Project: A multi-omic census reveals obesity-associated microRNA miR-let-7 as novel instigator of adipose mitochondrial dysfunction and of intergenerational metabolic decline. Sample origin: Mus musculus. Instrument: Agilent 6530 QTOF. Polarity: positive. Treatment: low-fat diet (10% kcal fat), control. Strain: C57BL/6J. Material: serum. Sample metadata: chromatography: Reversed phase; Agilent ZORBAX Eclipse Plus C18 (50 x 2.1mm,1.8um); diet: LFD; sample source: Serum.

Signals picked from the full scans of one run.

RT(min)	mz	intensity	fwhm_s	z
4.48	413.196	2.7e3	2	-
4.48	263.069	2.3e3	3	-
4.48	259.039	1.5e3	3	-
4.48	757.244	1.4e3	3	-
4.48	196.038	1.2e3	2	-
4.48	503.306	8.9e2	2	-
4.48	599.337	8.1e2	1	-
4.48	884.124	8.0e2	3	-
4.48	189.995	7.1e2	1	-
4.48	541.259	1.2e3	2	-
4.48	757.116	9.3e2	3	-
4.48	146.981	9.1e2	7	-
4.49	419.313	8.8e2	12	-
4.49	460.275	3.7e3	2	1
4.49	254.137	3.1e3	2	-
4.49	232.153	1.7e3	2	-
4.49	1044.422	8.8e2	2	-
4.50	167.013	1.0e3	17	-
4.50	261.133	8.5e2	4	-
4.50	147.076	7.9e2	5	-
4.51	358.244	3.4e3	2	-
4.51	374.229	7.8e2	1	-
4.51	432.731	2.5e3	2	-
4.51	435.208	2.5e3	2	-
4.51	474.255	1.8e3	2	-
4.51	303.097	1.0e3	2	-
4.51	154.967	8.0e2	3	-
4.51	169.120	7.9e2	5	-
4.51	103.956	6.9e2	12	-
4.52	223.988	9.9e2	3	-
4.52	283.127	9.3e2	2	-
4.52	479.214	7.4e2	2	-
4.52	775.383	1.7e3	3	1
4.52	116.976	1.4e3	7	-
4.52	232.096	1.1e3	2	-
4.52	184.984	7.0e2	1	-
4.53	444.244	4.3e3	2	1
4.53	449.200	1.6e3	2	-
4.53	136.053	1.4e3	9	-
4.53	434.192	1.2e3	2	-
4.53	412.210	9.9e2	3	-
4.53	205.097	8.4e2	10	-
4.53	462.270	7.6e2	3	-
4.53	569.315	3.5e3	2	-
4.53	982.990	2.9e3	2	2
4.53	584.275	1.3e3	2	-
4.53	990.725	1.3e3	2	2
4.53	194.135	1.0e3	4	-
4.53	470.804	8.3e2	2	-
4.54	977.992	4.0e3	3	-
4.54	976.994	3.6e3	3	-
4.54	216.138	3.5e3	2	-
4.54	982.741	2.4e3	3	2
4.54	990.473	8.5e2	2	2
4.54	988.224	6.9e2	2	-
4.54	176.037	2.6e3	2	-
4.54	224.041	2.2e3	1	-
4.54	982.487	1.4e3	2	-
4.54	304.081	1.3e3	3	-
4.54	781.380	1.1e3	2	-
4.54	780.889	1.0e3	2	-
4.54	986.982	8.1e2	2	-
4.54	90.008	8.1e2	5	-
4.54	154.972	7.1e2	1	-
4.55	188.128	4.3e3	2	-
4.55	504.299	2.4e3	2	-
4.55	454.742	1.2e3	2	-
4.56	755.177	1.9e3	3	-
4.56	190.088	1.2e3	2	-
4.56	374.224	8.6e2	3	-
4.56	195.994	8.4e2	9	-
4.56	754.193	2.1e3	3	-
4.56	904.827	1.9e3	3	-
4.56	943.991	1.5e3	27	-
4.56	372.226	1.3e3	2	-
4.56	344.249	1.2e3	2	-
4.56	906.224	9.5e2	2	-
4.56	172.955	7.1e2	9	-
4.57	231.122	1.5e3	3	-
4.57	175.034	1.2e3	2	-
4.57	647.023	1.1e3	2	-
4.57	346.188	2.8e3	3	-
4.57	90.508	1.5e3	24	-
4.57	229.039	1.2e3	2	-
4.57	368.168	1.0e3	2	-
4.58	613.338	2.5e3	2	-
4.58	583.293	2.1e3	2	-
4.58	402.268	1.1e3	1	-
4.58	518.278	1.0e3	2	-
4.58	145.043	9.3e2	4	-
4.58	147.078	6.8e2	6	-
4.58	116.071	3.7e3	4	-
4.58	204.123	2.3e3	3	-
4.58	547.108	1.9e3	1	-
4.58	179.510	1.4e3	3	-
4.58	383.114	1.4e3	1	-
4.58	305.037	1.4e3	2	-
4.58	183.100	1.1e3	6	-
4.58	830.432	9.5e2	2	-
4.58	563.074	7.8e2	2	-
4.58	957.843	6.9e2	2	-
4.59	301.020	3.0e3	2	-
4.59	316.987	2.3e3	2	-
4.59	488.270	2.2e3	2	-
4.59	165.092	2.2e3	3	-
4.59	77.039	1.4e3	2	-
4.59	167.106	1.3e3	2	-
4.59	358.012	1.3e3	2	-
4.59	493.225	1.1e3	2	1
4.59	276.095	1.0e3	2	-
4.59	345.153	1.0e3	2	-
4.59	333.032	9.2e2	1	-
4.59	579.050	9.0e2	2	-
4.59	207.062	9.3e2	3	-
4.59	103.958	6.9e2	2	-
4.60	714.346	1.2e3	2	-
4.60	172.097	3.8e3	1	-
4.60	174.114	1.4e3	2	-
4.60	733.896	1.2e3	2	2
4.60	692.373	1.2e3	2	-
4.60	223.987	8.1e2	3	-
4.60	327.162	7.6e2	2	-
4.60	100.158	7.6e2	3	-
4.60	664.332	7.0e2	2	-
4.61	114.067	3.2e3	25	-
4.61	130.008	2.0e3	17	-
4.61	60.046	1.1e3	26	-
4.62	178.122	1.1e3	8	-
4.62	269.171	1.1e3	3	-
4.62	319.139	1.7e3	3	-
4.62	123.116	8.7e2	4	-
4.63	622.363	2.6e3	2	-
4.63	295.119	1.7e3	2	-
4.63	657.362	1.1e3	2	1
4.63	475.324	1.0e3	2	-
4.63	627.324	1.0e3	2	-
4.63	453.344	1.0e3	2	-
4.63	149.989	7.3e2	4	-
4.63	653.406	1.4e3	3	-
4.63	318.184	1.1e3	3	-
4.63	172.958	6.9e2	3	-
4.64	627.975	2.0e3	2	3
4.64	179.991	9.2e2	4	-
4.64	68.994	8.3e2	6	-
4.64	941.458	4.2e3	2	2
4.64	449.178	1.4e3	2	-
4.64	628.639	1.0e3	3	-
4.64	952.443	8.3e2	2	2
4.64	361.172	7.3e2	4	-
4.65	632.341	1.1e3	2	-
4.65	734.370	1.1e3	2	-
4.65	223.991	8.4e2	12	-
4.65	304.212	3.6e3	2	1
4.65	76.040	3.4e3	2	-
4.65	81.070	1.9e3	4	-
4.65	230.048	8.4e2	3	-
4.65	90.007	7.7e2	3	-
4.66	754.352	7.8e2	3	-
4.67	696.435	2.6e3	2	-
4.67	140.069	2.0e3	12	-
4.67	357.233	1.7e3	1	2
4.67	523.273	7.9e2	1	-
4.67	110.013	7.3e2	12	-
4.67	100.156	7.3e2	4	-
4.67	229.042	3.2e3	7	1
4.67	169.085	2.3e3	2	-
4.67	1046.544	1.2e3	2	1
4.67	209.079	1.1e3	3	-
4.67	359.713	1.1e3	2	-
4.67	666.394	1.1e3	2	-
4.67	116.979	7.2e2	2	-
4.68	102.128	1.2e3	10	-
4.68	151.034	8.3e2	4	-
4.68	352.166	3.5e3	2	1
4.68	128.107	2.9e3	2	-
4.68	132.101	2.5e3	3	-
4.68	156.101	2.1e3	2	-
4.68	263.075	1.7e3	1	-
4.68	179.989	1.2e3	4	-
4.69	827.393	1.4e3	2	-
4.69	207.060	1.4e3	5	-
4.69	849.374	1.2e3	2	-
4.69	86.096	9.4e2	3	-
4.69	625.831	8.4e2	1	-
4.69	475.287	1.3e3	3	-
4.69	216.124	1.2e3	3	-
4.69	146.981	1.1e3	14	-
4.69	439.111	9.5e2	2	-
4.70	947.565	2.9e3	2	1
4.70	800.848	2.5e3	2	2
4.70	419.311	7.6e2	5	-
4.70	328.119	2.1e3	2	-
4.70	417.131	1.7e3	2	-
4.70	379.247	1.5e3	2	-
4.70	330.204	1.4e3	1	-
4.70	740.462	1.2e3	2	-
4.70	190.032	1.0e3	8	-
4.70	710.415	7.9e2	2	-
4.70	283.966	6.9e2	2	-
4.71	313.150	2.3e3	2	-
4.71	116.070	1.2e3	4	-
4.71	232.990	9.7e2	3	-
4.71	109.101	1.6e3	5	-
4.71	130.047	7.7e2	4	-
4.72	274.180	2.9e3	2	-
4.72	371.135	2.2e3	3	-
4.72	157.085	1.9e3	2	-
4.72	127.112	1.8e3	5	-
4.72	240.081	6.8e2	2	-
4.73	270.043	1.6e3	2	-
4.73	157.088	9.3e2	2	-
4.73	204.122	1.6e3	3	-
4.73	132.100	1.1e3	6	-
4.73	145.042	9.8e2	5	-
4.73	428.246	6.8e2	2	-
4.74	373.103	3.4e3	2	-
4.74	182.188	1.8e3	3	-
4.74	351.119	1.8e3	2	-
4.74	395.085	1.5e3	2	-
4.74	318.133	1.3e3	1	-
4.74	341.125	9.6e2	3	-
4.74	154.970	7.6e2	2	-
4.75	182.983	2.5e3	2	-
4.75	182.194	1.6e3	3	-
4.75	461.159	1.5e3	2	-
4.75	297.152	1.2e3	3	-
4.75	924.009	1.1e3	3	-
4.75	194.114	8.8e2	3	-
4.75	255.123	8.5e2	3	-
4.75	130.156	7.2e2	3	-
4.75	439.179	6.8e2	3	-
4.76	930.490	1.8e3	2	-
4.76	358.270	1.0e3	1	-
4.76	352.064	8.0e2	1	-
4.76	319.077	7.4e2	2	-
4.76	662.101	7.3e2	2	-
4.76	173.524	7.1e2	2	-
4.77	77.039	4.2e3	2	-
4.77	995.168	3.9e3	2	1
4.77	121.139	3.7e3	7	-
4.77	209.117	2.8e3	3	-
4.77	165.091	2.4e3	3	-
4.77	957.215	2.0e3	2	1
4.77	943.233	1.6e3	2	1
4.77	941.238	1.6e3	1	-
4.77	377.057	1.6e3	3	-
4.77	1017.149	1.5e3	2	1
4.77	801.431	1.5e3	2	1
4.77	666.105	1.2e3	2	-
4.77	105.045	1.2e3	3	-
4.77	963.219	1.1e3	2	1
4.77	1011.140	1.1e3	3	-
4.77	378.024	1.0e3	2	-
4.77	181.510	9.1e2	3	-
4.77	169.028	7.9e2	2	-
4.77	103.052	7.2e2	2	-
4.77	359.021	6.9e2	3	-
4.78	349.063	3.0e3	3	1
4.78	689.082	2.2e3	3	1
4.78	125.000	1.8e3	3	-
4.78	1027.102	1.6e3	2	1
4.78	979.185	1.6e3	3	1
4.78	669.103	1.5e3	3	-
4.78	420.152	1.1e3	2	-
4.78	165.036	9.7e2	3	-
4.78	708.105	7.6e2	1	-
4.78	173.026	3.2e3	3	-
4.78	395.148	2.8e3	2	-
4.78	147.079	1.6e3	4	-
4.78	624.217	1.0e3	2	-
4.78	1025.975	1.0e3	2	2
4.78	402.017	8.8e2	3	-
4.78	745.199	7.9e2	2	-
4.79	417.128	4.1e3	2	-
4.79	1014.486	3.0e3	2	2
4.79	958.494	1.3e3	2	-
4.79	367.030	1.1e3	3	-
4.79	262.119	9.2e2	2	-
4.79	1007.185	9.1e2	3	-
4.79	419.316	7.0e2	7	-
4.79	144.982	2.2e3	20	-
4.79	679.126	1.6e3	4	-
4.79	676.999	1.1e3	2	3
4.79	146.979	9.2e2	3	-
4.79	1013.554	8.7e2	2	-
4.79	695.111	8.0e2	3	-
4.79	151.112	7.0e2	3	-
4.80	811.036	9.3e2	3	-
4.80	1013.295	7.8e2	3	2
4.80	352.060	6.9e2	2	-
4.80	406.205	2.3e3	2	2
4.80	810.635	1.0e3	2	-
4.80	810.840	9.0e2	3	-
4.81	960.421	4.0e3	2	2
4.81	220.138	3.4e3	2	-
4.81	281.175	2.4e3	2	-
4.81	635.292	2.3e3	2	3
4.81	101.081	9.1e2	4	-
4.81	132.103	7.8e2	2	-
4.81	971.404	7.8e2	2	-
4.81	675.874	7.8e2	4	3
4.81	966.430	2.2e3	2	2
4.81	963.428	1.8e3	2	2
4.81	676.033	1.5e3	4	-
4.81	640.285	1.2e3	2	-
4.81	959.926	1.2e3	2	-
4.81	811.047	9.5e2	5	-
4.81	476.727	7.9e2	2	-
4.81	455.168	7.4e2	2	-
4.82	640.615	4.1e3	2	3
4.82	898.442	2.3e3	2	2
4.82	480.710	1.7e3	2	-
4.82	947.437	1.2e3	2	-
4.82	76.040	1.0e3	1	-
4.83	337.128	2.7e3	2	-
4.83	137.133	1.5e3	3	-
4.83	263.075	8.7e2	2	-
4.83	483.140	3.6e3	2	-
4.83	461.155	2.8e3	1	1
4.83	439.173	1.7e3	2	-
4.83	645.305	1.2e3	2	-
4.84	504.197	1.1e3	2	-
4.84	166.087	1.0e3	3	-
4.84	321.098	1.0e3	4	-
4.84	993.984	1.8e3	2	2
4.84	655.661	1.7e3	2	3
4.84	982.233	9.4e2	3	-
4.84	729.212	7.1e2	2	-
4.85	262.110	1.0e3	1	-
4.85	120.080	9.1e2	4	-
4.85	819.075	7.0e2	2	-
4.85	983.614	4.0e3	3	-
4.85	253.118	1.1e3	2	-
4.85	860.668	1.1e3	2	-
4.85	860.535	8.8e2	3	-
4.85	773.919	8.1e2	2	-
4.86	983.760	2.8e3	3	-
4.86	983.197	2.7e3	2	-
4.86	116.071	2.6e3	2	-
4.86	788.928	2.6e3	2	2
4.86	395.147	2.3e3	2	-
4.86	738.404	9.3e2	2	2
4.86	799.921	8.1e2	2	-
4.86	354.155	4.1e3	2	1
4.86	527.165	8.0e2	2	-
4.87	206.086	1.6e3	1	-
4.87	627.345	1.4e3	2	-
4.87	505.180	1.3e3	2	-
4.87	202.144	1.0e3	2	-
4.87	646.780	8.1e2	1	-
4.87	605.368	9.2e2	2	-
4.88	76.040	4.0e3	1	-
4.88	980.765	3.4e3	2	-
4.88	461.155	3.3e3	1	-
4.89	723.215	3.4e3	2	1
4.89	761.171	2.5e3	1	-
4.89	981.323	2.5e3	2	-
4.89	755.152	2.2e3	2	1
4.89	739.187	1.2e3	1	-
4.89	124.999	1.1e3	2	-
4.89	703.241	1.8e3	2	-
4.90	165.092	9.4e2	2	-
4.91	247.109	2.9e3	2	-
4.91	81.070	7.6e2	3	-
4.92	137.133	1.6e3	4	-
4.92	122.059	7.0e2	2	-
4.94	1021.079	9.4e2	2	-
4.95	807.419	7.3e2	2	-
4.95	968.701	7.2e2	2	-
4.96	461.151	1.8e3	2	-
4.96	304.178	2.4e3	2	-
4.96	807.251	1.0e3	2	-
4.97	218.138	1.0e3	2	-
4.97	483.200	7.0e2	3	-
4.98	505.185	1.7e3	2	-
4.98	337.166	1.1e3	4	-
4.99	122.060	1.3e3	2	-
4.99	209.118	8.9e2	3	-
4.99	469.211	7.1e2	1	-
4.99	843.206	3.5e3	2	1
4.99	827.234	3.2e3	2	1
4.99	125.000	3.0e3	2	-
4.99	169.026	1.3e3	2	-
4.99	165.091	1.3e3	3	-
4.99	217.052	8.3e2	3	-
4.99	98.984	6.8e2	2	-
5.00	77.039	1.6e3	2	-
5.00	449.066	2.7e3	4	1
5.00	100.076	1.8e3	7	-
5.00	549.208	1.4e3	4	-
5.00	455.083	1.1e3	4	-
5.00	846.033	1.0e3	3	-
5.00	225.038	9.9e2	2	-
5.00	865.183	8.3e2	2	-
5.01	847.388	1.3e3	2	-
5.01	423.202	1.1e3	2	-
5.01	846.235	8.6e2	2	-
5.01	845.840	1.2e3	3	-
5.01	455.089	1.1e3	4	-
5.02	867.360	1.4e3	3	1
